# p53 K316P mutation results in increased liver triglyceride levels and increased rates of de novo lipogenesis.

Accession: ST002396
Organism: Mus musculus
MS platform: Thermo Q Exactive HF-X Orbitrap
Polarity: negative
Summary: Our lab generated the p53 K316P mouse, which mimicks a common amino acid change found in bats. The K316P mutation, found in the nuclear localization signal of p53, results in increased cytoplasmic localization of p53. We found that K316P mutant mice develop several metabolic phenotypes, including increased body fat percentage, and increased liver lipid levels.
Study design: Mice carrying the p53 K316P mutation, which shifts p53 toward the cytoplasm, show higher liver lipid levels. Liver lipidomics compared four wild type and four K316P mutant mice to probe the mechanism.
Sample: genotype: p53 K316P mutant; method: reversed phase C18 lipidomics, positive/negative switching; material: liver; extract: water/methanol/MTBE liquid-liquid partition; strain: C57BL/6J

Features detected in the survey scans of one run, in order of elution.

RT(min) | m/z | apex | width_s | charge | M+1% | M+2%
5.52 | 863.5124 | 3.0e5 | 14 | 1 | 42 | -
5.52 | 629.0397 | 1.8e5 | 79 | - | - | -
5.52 | 397.0104 | 1.1e5 | 23 | - | - | -
5.52 | 509.3305 | 8.0e4 | 9 | - | - | -
5.52 | 372.9906 | 6.3e4 | 16 | - | - | -
5.54 | 471.0077 | 1.0e5 | 17 | - | - | -
5.54 | 417.0164 | 8.1e4 | 8 | - | - | -
5.54 | 490.9949 | 7.5e4 | 16 | - | - | -
5.56 | 464.3152 | 2.2e5 | 12 | - | - | -
5.56 | 477.3049 | 1.9e5 | 23 | - | - | -
5.56 | 485.2794 | 1.1e5 | 25 | - | - | -
5.56 | 863.5969 | 9.6e4 | 8 | - | - | -
5.56 | 436.3200 | 7.8e4 | 6 | - | - | -
5.56 | 244.9842 | 6.8e4 | 12 | - | - | -
5.56 | 342.9817 | 6.5e4 | 11 | - | - | -
5.58 | 501.0174 | 9.4e4 | 9 | - | - | -
5.58 | 463.0010 | 6.9e4 | 13 | - | - | -
5.58 | 437.0036 | 6.3e4 | 15 | - | - | -
5.59 | 770.0763 | 7.0e4 | 7 | - | - | -
5.64 | 302.0306 | 1.3e5 | 30 | - | - | -
5.64 | 1265.9804 | 1.2e5 | 25 | - | - | -
5.64 | 430.9950 | 1.0e5 | 20 | - | - | -
5.64 | 389.0043 | 9.7e4 | 29 | - | - | -
5.64 | 494.3262 | 9.4e4 | 8 | - | - | -
5.64 | 284.0203 | 8.5e4 | 11 | - | - | -
5.64 | 392.9976 | 8.0e4 | 14 | - | - | -
5.64 | 507.0079 | 7.8e4 | 10 | - | - | -
5.64 | 459.0266 | 6.9e4 | 12 | - | - | -
5.64 | 375.0070 | 6.4e4 | 13 | - | - | -
5.66 | 862.6202 | 2.7e5 | 12 | - | - | -
5.66 | 410.9887 | 7.6e4 | 8 | - | - | -
5.68 | 463.2895 | 2.7e5 | 13 | - | - | -
5.68 | 236.9956 | 1.1e5 | 53 | - | - | -
5.68 | 456.9921 | 8.0e4 | 9 | - | - | -
5.68 | 368.9795 | 7.5e4 | 9 | - | - | -
5.68 | 451.0007 | 7.3e4 | 9 | - | - | -
5.68 | 297.2437 | 7.1e4 | 8 | - | - | -
5.68 | 327.0063 | 6.5e4 | 12 | - | - | -
5.68 | 276.9911 | 5.7e4 | 11 | - | - | -
5.70 | 466.3309 | 2.7e5 | 13 | - | - | -
5.70 | 360.9910 | 1.3e5 | 20 | - | - | -
5.70 | 1202.8408 | 1.2e5 | 29 | - | - | -
5.70 | 267.1440 | 9.8e4 | 12 | - | - | -
5.70 | 307.0002 | 8.2e4 | 13 | - | - | -
5.70 | 383.0137 | 6.4e4 | 7 | - | - | -
5.72 | 300.9914 | 8.6e4 | 5 | - | - | -
5.74 | 467.0142 | 9.9e4 | 30 | - | - | -
5.74 | 268.9856 | 9.6e4 | 13 | - | - | -
5.76 | 864.5397 | 1.0e5 | 19 | - | - | -
5.78 | 461.0039 | 9.1e4 | 18 | - | - | -
5.78 | 218.9878 | 7.6e4 | 9 | - | - | -
5.80 | 256.9849 | 7.9e4 | 18 | - | - | -
5.82 | 296.9969 | 1.1e5 | 20 | - | - | -
5.82 | 413.0041 | 9.4e4 | 20 | - | - | -
5.82 | 302.9876 | 8.4e4 | 11 | - | - | -
5.84 | 342.9996 | 9.5e4 | 8 | - | - | -
5.84 | 436.9852 | 8.2e4 | 14 | - | - | -
5.86 | 341.0039 | 1.3e5 | 62 | - | - | -
5.86 | 423.0075 | 1.1e5 | 72 | - | - | -
5.86 | 260.0207 | 1.1e5 | 14 | - | - | -
5.86 | 451.0014 | 9.9e4 | 8 | - | - | -
5.86 | 367.0191 | 8.9e4 | 19 | - | - | -
5.86 | 280.9846 | 7.6e4 | 7 | - | - | -
5.91 | 862.6120 | 3.0e5 | 10 | 1 | 38 | -
5.91 | 640.5161 | 1.6e5 | 38 | - | - | -
5.91 | 257.0044 | 1.4e5 | 49 | - | - | -
5.91 | 523.0011 | 1.2e5 | 19 | - | - | -
5.91 | 638.5003 | 1.2e5 | 24 | - | - | -
5.91 | 380.9972 | 1.2e5 | 51 | - | - | -
5.91 | 445.0111 | 9.7e4 | 22 | - | - | -
5.91 | 358.9948 | 9.7e4 | 19 | - | - | -
5.91 | 490.9951 | 9.1e4 | 12 | - | - | -
5.91 | 469.0293 | 9.1e4 | 28 | - | - | -
5.91 | 334.9941 | 8.4e4 | 14 | - | - | -
5.91 | 447.0076 | 8.1e4 | 25 | - | - | -
5.91 | 387.0069 | 6.6e4 | 10 | - | - | -
5.93 | 416.0749 | 1.5e5 | 8 | - | - | -
5.93 | 456.9921 | 1.1e5 | 6 | - | - | -
5.93 | 354.9814 | 9.7e4 | 13 | - | - | -
5.93 | 366.9811 | 9.3e4 | 9 | - | - | -
5.93 | 418.9946 | 9.2e4 | 21 | - | - | -
5.93 | 240.9897 | 8.9e4 | 35 | - | - | -
5.95 | 473.0041 | 1.7e5 | 9 | - | - | -
5.95 | 418.0720 | 1.4e5 | 9 | - | - | -
5.95 | 396.9906 | 1.3e5 | 18 | - | - | -
5.95 | 1800.1200 | 1.2e5 | 41 | - | - | -
5.95 | 1185.8343 | 1.2e5 | 26 | - | - | -
5.95 | 350.1260 | 1.2e5 | 9 | - | - | -
5.95 | 1198.8187 | 1.1e5 | 20 | - | - | -
5.95 | 545.0045 | 9.5e4 | 8 | - | - | -
5.95 | 318.9999 | 8.8e4 | 21 | - | - | -
5.95 | 232.9843 | 8.6e4 | 27 | - | - | -
5.95 | 386.9883 | 8.0e4 | 21 | - | - | -
5.97 | 596.3351 | 1.2e6 | 8 | 1 | 34 | -
5.97 | 850.4797 | 5.0e5 | 8 | 1 | 64 | 50
5.97 | 255.2331 | 2.0e5 | 10 | - | - | -
5.97 | 267.1441 | 1.6e5 | 21 | - | - | -
5.97 | 340.2034 | 1.5e5 | 42 | - | - | -
5.97 | 485.2796 | 1.5e5 | 21 | - | - | -
5.97 | 455.0138 | 1.1e5 | 28 | - | - | -
5.97 | 351.0075 | 1.0e5 | 24 | - | - | -
5.97 | 247.0000 | 1.0e5 | 24 | - | - | -
5.97 | 404.9989 | 7.4e4 | 10 | - | - | -
5.97 | 348.9916 | 7.4e4 | 6 | - | - | -
5.99 | 866.4748 | 2.9e5 | 8 | 1 | 39 | -
5.99 | 877.4987 | 2.3e5 | 5 | - | - | -
5.99 | 473.2832 | 2.2e5 | 13 | - | - | -
5.99 | 218.7385 | 1.6e5 | 14 | - | - | -
5.99 | 405.0167 | 1.5e5 | 12 | - | - | -
5.99 | 421.2269 | 1.4e5 | 16 | - | - | -
5.99 | 302.2051 | 1.4e5 | 24 | - | - | -
5.99 | 300.9913 | 1.3e5 | 12 | - | - | -
5.99 | 383.1035 | 1.2e5 | 12 | - | - | -
5.99 | 639.5335 | 1.1e5 | 21 | - | - | -
5.99 | 555.0079 | 1.0e5 | 18 | - | - | -
5.99 | 629.5040 | 1.0e5 | 5 | - | - | -
5.99 | 305.0029 | 8.4e4 | 10 | - | - | -
6.01 | 381.1061 | 2.2e5 | 12 | - | - | -
6.01 | 331.0214 | 1.6e5 | 10 | - | - | -
6.01 | 279.1638 | 1.4e5 | 14 | - | - | -
6.01 | 216.9891 | 1.3e5 | 25 | - | - | -
6.01 | 310.1778 | 1.3e5 | 18 | - | - | -
6.01 | 415.0014 | 1.2e5 | 17 | - | - | -
6.01 | 379.0005 | 1.2e5 | 6 | - | - | -
6.01 | 373.0106 | 1.1e5 | 36 | - | - | -
6.01 | 433.0103 | 9.9e4 | 50 | - | - | -
6.01 | 282.9816 | 9.3e4 | 16 | - | - | -
6.04 | 407.1216 | 2.6e5 | 8 | - | - | -
6.04 | 442.0907 | 2.2e5 | 9 | - | - | -
6.04 | 444.0880 | 2.0e5 | 7 | - | - | -
6.04 | 409.1188 | 1.4e5 | 9 | - | - | -
6.04 | 354.2040 | 1.0e5 | 16 | - | - | -
6.04 | 457.0102 | 9.8e4 | 16 | - | - | -
6.06 | 298.9933 | 1.4e5 | 42 | - | - | -
6.06 | 491.3207 | 1.2e5 | 11 | - | - | -
6.06 | 268.9853 | 1.1e5 | 9 | - | - | -
6.06 | 332.9980 | 1.0e5 | 16 | - | - | -
6.06 | 291.0069 | 9.0e4 | 9 | - | - | -
6.06 | 449.0049 | 8.3e4 | 16 | - | - | -
6.08 | 281.2488 | 2.2e5 | 12 | - | - | -
6.08 | 304.9838 | 1.4e5 | 123 | - | - | -
6.10 | 264.9908 | 1.3e5 | 84 | - | - | -
6.10 | 863.6122 | 1.3e5 | 8 | - | - | -
6.10 | 350.9884 | 1.2e5 | 48 | - | - | -
6.10 | 370.9947 | 1.2e5 | 61 | - | - | -
6.10 | 363.0064 | 1.1e5 | 16 | - | - | -
6.10 | 435.0069 | 1.0e5 | 11 | - | - | -
6.10 | 467.0143 | 1.0e5 | 13 | - | - | -
6.10 | 551.0342 | 8.3e4 | 12 | - | - | -
6.12 | 536.3730 | 9.6e5 | 10 | 1 | 33 | -
6.12 | 380.9976 | 1.2e5 | 10 | - | - | -
6.12 | 236.9958 | 1.1e5 | 23 | - | - | -
6.12 | 355.0197 | 1.1e5 | 9 | - | - | -
6.12 | 308.9979 | 1.1e5 | 61 | - | - | -
6.12 | 382.9950 | 9.2e4 | 14 | - | - | -
6.12 | 401.0037 | 9.0e4 | 14 | - | - | -
6.12 | 497.0243 | 7.7e4 | 11 | - | - | -
6.15 | 596.3945 | 1.1e6 | 12 | 1 | 35 | -
6.15 | 863.5450 | 3.1e5 | 27 | - | - | -
6.15 | 492.9914 | 1.2e5 | 90 | - | - | -
6.15 | 307.0001 | 1.2e5 | 19 | - | - | -
6.15 | 435.0233 | 1.1e5 | 71 | - | - | -
6.15 | 342.9993 | 7.6e4 | 6 | - | - | -
6.17 | 498.0426 | 1.2e5 | 66 | - | - | -
6.17 | 320.9975 | 1.1e5 | 47 | - | - | -
6.17 | 399.0066 | 9.9e4 | 19 | - | - | -
6.19 | 669.4594 | 2.4e5 | 26 | - | - | -
6.21 | 523.2639 | 1.4e5 | 12 | - | - | -
6.21 | 316.9843 | 1.2e5 | 44 | - | - | -
6.21 | 300.9916 | 1.2e5 | 37 | - | - | -
6.23 | 533.2927 | 5.2e5 | 13 | 1 | 34 | -
6.23 | 550.2833 | 4.4e5 | 15 | 1 | 34 | -
6.23 | 218.7449 | 2.6e5 | 34 | - | - | -
6.23 | 461.0038 | 8.3e4 | 15 | - | - | -
6.23 | 383.0138 | 8.2e4 | 15 | - | - | -
6.28 | 1198.8190 | 1.1e5 | 7 | - | - | -
6.28 | 415.0017 | 1.1e5 | 32 | - | - | -
6.28 | 468.9917 | 8.8e4 | 11 | - | - | -
6.30 | 710.4265 | 1.6e5 | 109 | - | - | -
6.30 | 452.9981 | 1.3e5 | 36 | - | - | -
6.30 | 864.5379 | 1.2e5 | 31 | - | - | -
6.30 | 204.9891 | 1.2e5 | 96 | - | - | -
6.30 | 392.9977 | 1.1e5 | 16 | - | - | -
6.30 | 442.9953 | 8.8e4 | 24 | - | - | -
6.30 | 500.0418 | 8.3e4 | 15 | - | - | -
6.30 | 832.5351 | 8.1e4 | 13 | - | - | -
6.32 | 314.9878 | 1.0e5 | 26 | - | - | -
6.32 | 863.6072 | 1.0e5 | 9 | - | - | -
6.35 | 268.9856 | 9.8e4 | 10 | - | - | -
6.35 | 485.0050 | 9.2e4 | 7 | - | - | -
6.35 | 519.0265 | 9.1e4 | 10 | - | - | -
6.35 | 330.9997 | 7.3e4 | 7 | - | - | -
6.37 | 463.0014 | 1.2e5 | 15 | - | - | -
6.37 | 284.0205 | 1.2e5 | 11 | - | - | -
6.37 | 331.0218 | 1.1e5 | 57 | - | - | -
6.37 | 437.0040 | 9.2e4 | 29 | - | - | -
6.37 | 459.0268 | 8.8e4 | 30 | - | - | -
6.37 | 302.0308 | 8.3e4 | 20 | - | - | -
6.37 | 374.9883 | 6.7e4 | 6 | - | - | -
6.39 | 508.3416 | 2.1e5 | 16 | - | - | -
6.39 | 350.9885 | 9.6e4 | 11 | - | - | -
6.39 | 457.0103 | 9.6e4 | 17 | - | - | -
6.39 | 296.9970 | 9.0e4 | 20 | - | - | -
6.39 | 366.9814 | 7.5e4 | 10 | - | - | -
6.41 | 336.9913 | 1.1e5 | 10 | - | - | -
6.41 | 302.9879 | 1.0e5 | 11 | - | - | -
6.41 | 1202.8407 | 1.0e5 | 28 | - | - | -
6.41 | 292.9836 | 9.2e4 | 10 | - | - | -
6.41 | 420.9922 | 9.2e4 | 29 | - | - | -
6.41 | 455.0147 | 9.1e4 | 9 | - | - | -
6.41 | 406.9954 | 8.4e4 | 7 | - | - | -
6.43 | 629.0388 | 1.5e5 | 16 | - | - | -
6.43 | 368.9973 | 1.1e5 | 8 | - | - | -
6.45 | 505.0109 | 1.1e5 | 37 | - | - | -
6.45 | 1228.8279 | 1.1e5 | 14 | - | - | -
6.45 | 360.9910 | 8.2e4 | 12 | - | - | -
6.52 | 864.5186 | 1.1e5 | 14 | - | - | -
6.52 | 280.9844 | 9.0e4 | 10 | - | - | -
6.55 | 467.3206 | 2.3e5 | 11 | - | - | -
6.55 | 332.9980 | 1.5e5 | 11 | - | - | -
6.55 | 497.0962 | 1.4e5 | 73 | - | - | -
6.55 | 232.9843 | 8.5e4 | 9 | - | - | -
6.55 | 281.0026 | 7.5e4 | 18 | - | - | -
6.57 | 380.9973 | 1.2e5 | 18 | - | - | -
6.57 | 386.9891 | 7.5e4 | 14 | - | - | -
6.57 | 373.0106 | 7.0e4 | 14 | - | - | -
6.59 | 343.0004 | 9.6e4 | 22 | - | - | -
6.61 | 479.3207 | 9.2e5 | 12 | 1 | 37 | -
6.61 | 762.5363 | 8.6e5 | 16 | 1 | 60 | -
6.61 | 804.5087 | 2.4e5 | 8 | - | - | -
6.61 | 653.4643 | 1.8e5 | 7 | - | - | -
6.61 | 340.2036 | 1.4e5 | 53 | - | - | -
6.61 | 525.0179 | 1.3e5 | 50 | - | - | -
6.61 | 481.0107 | 1.1e5 | 11 | - | - | -
6.61 | 413.0041 | 8.5e4 | 21 | - | - | -
6.61 | 339.0073 | 8.4e4 | 8 | - | - | -
6.61 | 317.0032 | 7.4e4 | 10 | - | - | -
6.63 | 681.0370 | 1.9e5 | 86 | - | - | -
6.65 | 862.6256 | 2.7e5 | 11 | - | - | -
6.65 | 404.9986 | 1.1e5 | 11 | - | - | -
6.65 | 439.0013 | 1.0e5 | 16 | - | - | -
6.67 | 264.9908 | 1.2e5 | 29 | - | - | -
6.67 | 916.6031 | 1.1e5 | 10 | - | - | -
6.67 | 454.9956 | 1.1e5 | 18 | - | - | -
6.67 | 370.9946 | 9.1e4 | 14 | - | - | -
6.67 | 324.9912 | 7.6e4 | 13 | - | - | -
6.67 | 471.0076 | 7.4e4 | 10 | - | - | -
6.67 | 331.0003 | 7.0e4 | 6 | - | - | -
6.70 | 302.2069 | 2.0e5 | 19 | - | - | -
6.70 | 425.0039 | 1.2e5 | 6 | - | - | -
6.70 | 382.9953 | 1.2e5 | 31 | - | - | -
6.70 | 864.5339 | 1.2e5 | 14 | - | - | -
6.70 | 425.2585 | 1.0e5 | 33 | - | - | -
6.70 | 410.9881 | 8.8e4 | 9 | - | - | -
6.70 | 459.0081 | 6.4e4 | 5 | - | - | -
6.72 | 464.9979 | 8.5e4 | 16 | - | - | -
6.72 | 365.0040 | 8.3e4 | 12 | - | - | -
6.72 | 348.9912 | 8.3e4 | 16 | - | - | -
6.74 | 435.0235 | 1.1e5 | 15 | - | - | -
6.74 | 350.9885 | 1.1e5 | 21 | - | - | -
6.74 | 408.9920 | 9.6e4 | 20 | - | - | -
6.74 | 569.0245 | 9.1e4 | 9 | - | - | -
6.74 | 338.9881 | 8.2e4 | 10 | - | - | -
6.74 | 433.0109 | 8.1e4 | 19 | - | - | -
6.76 | 863.5276 | 3.2e5 | 14 | - | - | -
6.76 | 789.4725 | 1.4e5 | 8 | - | - | -
6.76 | 845.0727 | 1.2e5 | 37 | - | - | -
6.76 | 492.9915 | 1.1e5 | 30 | - | - | -
6.76 | 302.9873 | 9.8e4 | 13 | - | - | -
6.76 | 475.0003 | 9.5e4 | 7 | - | - | -
6.78 | 580.3401 | 8.8e5 | 11 | 1 | 38 | -
6.78 | 862.6040 | 3.1e5 | 7 | - | - | -
6.78 | 302.0308 | 1.1e5 | 30 | - | - | -
6.78 | 336.9909 | 9.3e4 | 6 | - | - | -
6.78 | 374.9883 | 8.9e4 | 27 | - | - | -
6.78 | 320.9975 | 8.7e4 | 7 | - | - | -
6.80 | 508.3574 | 1.0e5 | 6 | - | - | -
6.80 | 517.0109 | 9.9e4 | 7 | - | - | -
6.80 | 435.0072 | 9.5e4 | 39 | - | - | -
6.80 | 490.9953 | 8.5e4 | 24 | - | - | -
6.82 | 803.5334 | 2.6e5 | 8 | 1 | 36 | -
6.82 | 322.9936 | 1.3e5 | 50 | - | - | -
6.82 | 314.9876 | 1.2e5 | 25 | - | - | -
6.82 | 297.2438 | 1.1e5 | 15 | - | - | -
6.82 | 461.0049 | 9.7e4 | 12 | - | - | -
6.82 | 394.9951 | 9.7e4 | 27 | - | - | -
6.83 | 839.4886 | 8.0e5 | 11 | 1 | 56 | -
6.83 | 437.0226 | 7.9e4 | 15 | - | - | -
6.86 | 323.0128 | 1.0e5 | 9 | - | - | -
6.86 | 284.0202 | 1.0e5 | 27 | - | - | -
6.86 | 360.9911 | 8.1e4 | 14 | - | - | -
6.88 | 492.3462 | 1.8e5 | 8 | - | - | -
6.88 | 278.9869 | 1.1e5 | 17 | - | - | -
6.88 | 350.1258 | 1.1e5 | 10 | - | - | -
6.88 | 416.9976 | 1.0e5 | 15 | - | - | -
6.88 | 1202.8418 | 1.0e5 | 18 | - | - | -
6.88 | 418.9945 | 9.4e4 | 20 | - | - | -
6.88 | 316.9836 | 8.7e4 | 21 | - | - | -
6.90 | 866.5569 | 1.7e5 | 15 | - | - | -
6.90 | 235.9260 | 9.4e4 | 15 | - | - | -
6.90 | 244.9843 | 9.1e4 | 19 | - | - | -
6.93 | 1185.8366 | 9.6e4 | 16 | - | - | -
6.94 | 864.5411 | 1.2e5 | 10 | - | - | -
6.94 | 397.0107 | 9.4e4 | 13 | - | - | -
6.94 | 445.0102 | 9.3e4 | 20 | - | - | -
6.94 | 468.9916 | 9.2e4 | 8 | - | - | -
6.94 | 257.0043 | 8.2e4 | 22 | - | - | -
6.96 | 267.1440 | 1.3e5 | 44 | - | - | -
6.96 | 442.0191 | 1.1e5 | 10 | - | - | -
6.96 | 463.0017 | 9.7e4 | 15 | - | - | -
6.96 | 370.9946 | 9.4e4 | 13 | - | - | -
6.96 | 247.0000 | 9.1e4 | 8 | - | - | -
6.99 | 815.4889 | 1.2e6 | 17 | 1 | 64 | 15
6.99 | 493.3359 | 3.8e5 | 9 | 1 | 29 | -
6.99 | 218.7334 | 1.8e5 | 9 | - | - | -
6.99 | 683.0457 | 1.1e5 | 10 | - | - | -
6.99 | 449.0038 | 7.4e4 | 14 | - | - | -
6.99 | 451.0399 | 6.8e4 | 10 | - | - | -
7.01 | 346.1774 | 1.9e5 | 6 | - | - | -
7.01 | 842.5556 | 1.7e5 | 12 | - | - | -
7.01 | 629.0397 | 1.1e5 | 16 | - | - | -
7.01 | 497.0238 | 8.3e4 | 10 | - | - | -
7.01 | 302.9872 | 8.3e4 | 11 | - | - | -
7.03 | 494.3619 | 3.3e5 | 10 | 1 | 34 | -
7.03 | 750.5362 | 2.2e5 | 11 | - | - | -
7.03 | 425.2586 | 9.9e4 | 7 | - | - | -
7.05 | 492.9912 | 1.2e5 | 7 | - | - | -
7.05 | 312.1724 | 1.2e5 | 31 | - | - | -
7.05 | 512.9979 | 9.8e4 | 11 | - | - | -
7.05 | 248.9957 | 9.0e4 | 11 | - | - | -
7.08 | 818.5564 | 2.3e5 | 12 | - | - | -
7.08 | 1217.8327 | 1.2e5 | 9 | - | - | -
7.08 | 464.9979 | 1.2e5 | 8 | - | - | -
7.08 | 236.9956 | 1.2e5 | 11 | - | - | -
7.10 | 435.0244 | 1.5e5 | 20 | - | - | -
7.10 | 358.9948 | 1.4e5 | 82 | - | - | -
7.10 | 909.0368 | 1.0e5 | 13 | - | - | -
7.10 | 336.9911 | 1.0e5 | 8 | - | - | -
7.10 | 351.0066 | 6.8e4 | 10 | - | - | -
7.12 | 845.0758 | 1.7e5 | 11 | - | - | -
7.12 | 218.9882 | 1.1e5 | 21 | - | - | -
7.12 | 396.9908 | 1.1e5 | 8 | - | - | -
7.12 | 485.0045 | 9.8e4 | 9 | - | - | -
7.12 | 445.0105 | 9.3e4 | 5 | - | - | -
7.14 | 778.5044 | 2.0e5 | 15 | - | - | -
7.14 | 216.9892 | 1.4e5 | 9 | - | - | -
7.14 | 770.0785 | 7.9e4 | 12 | - | - | -
7.16 | 218.7393 | 2.2e5 | 10 | - | - | -
7.16 | 332.9980 | 1.5e5 | 24 | - | - | -
7.16 | 956.3995 | 1.3e5 | 10 | - | - | -
7.16 | 356.9977 | 9.9e4 | 8 | - | - | -
7.16 | 816.5371 | 9.6e4 | 9 | - | - | -
7.18 | 350.9884 | 1.2e5 | 12 | - | - | -
7.18 | 320.9972 | 9.2e4 | 11 | - | - | -
7.18 | 425.0043 | 8.8e4 | 12 | - | - | -
7.21 | 1070.4690 | 1.6e5 | 9 | - | - | -
7.21 | 423.0078 | 1.3e5 | 24 | - | - | -
7.21 | 487.0203 | 1.1e5 | 54 | - | - | -
7.23 | 965.4274 | 5.0e5 | 9 | 1 | 46 | -
7.23 | 1001.4781 | 3.4e5 | 10 | 1 | 79 | -
7.23 | 1733.0151 | 2.4e5 | 7 | - | - | -
7.23 | 955.3984 | 1.8e5 | 7 | - | - | -
7.23 | 286.9935 | 1.5e5 | 35 | - | - | -
7.23 | 864.5394 | 1.3e5 | 11 | - | - | -
7.23 | 475.0197 | 1.2e5 | 11 | - | - | -
7.23 | 925.4631 | 1.2e5 | 9 | - | - | -
7.23 | 399.0062 | 1.2e5 | 13 | - | - | -
7.23 | 280.9847 | 9.5e4 | 23 | - | - | -
7.23 | 456.9924 | 8.2e4 | 9 | - | - | -
7.25 | 923.4625 | 4.0e5 | 12 | - | - | -
7.25 | 964.4225 | 3.8e5 | 8 | - | - | -
7.25 | 950.4798 | 2.6e5 | 12 | 1 | 65 | -
7.25 | 867.5582 | 1.6e5 | 8 | - | - | -
7.25 | 843.0665 | 1.2e5 | 13 | - | - | -
7.27 | 218.7367 | 3.2e5 | 15 | - | - | -
7.27 | 1069.4660 | 2.2e5 | 8 | - | - | -
7.27 | 697.4913 | 1.8e5 | 6 | - | - | -
7.27 | 363.0064 | 1.4e5 | 12 | - | - | -
7.27 | 470.9892 | 1.3e5 | 11 | - | - | -
7.27 | 606.3845 | 1.3e5 | 6 | - | - | -
7.27 | 300.9915 | 1.2e5 | 34 | - | - | -
7.27 | 268.9853 | 1.2e5 | 30 | - | - | -
7.27 | 327.0064 | 1.2e5 | 15 | - | - | -
7.27 | 425.2586 | 1.1e5 | 11 | - | - | -
7.29 | 590.4472 | 2.9e5 | 23 | - | - | -
7.29 | 382.9955 | 1.4e5 | 11 | - | - | -
7.29 | 326.9885 | 1.2e5 | 29 | - | - | -
7.29 | 444.1060 | 1.1e5 | 8 | - | - | -
7.29 | 374.9883 | 1.1e5 | 39 | - | - | -
7.29 | 505.0113 | 1.1e5 | 16 | - | - | -
7.29 | 492.9912 | 1.1e5 | 8 | - | - | -
7.29 | 247.0000 | 1.1e5 | 19 | - | - | -
7.29 | 449.0045 | 8.8e4 | 19 | - | - | -
7.32 | 766.6246 | 1.8e5 | 8 | - | - | -
7.32 | 411.1346 | 1.7e5 | 8 | - | - | -
7.32 | 396.9918 | 1.4e5 | 8 | - | - | -
7.32 | 341.0039 | 1.3e5 | 60 | - | - | -
7.32 | 380.9975 | 1.2e5 | 30 | - | - | -
7.32 | 302.9876 | 9.2e4 | 12 | - | - | -
7.34 | 605.4071 | 1.2e6 | 11 | 1 | 37 | -
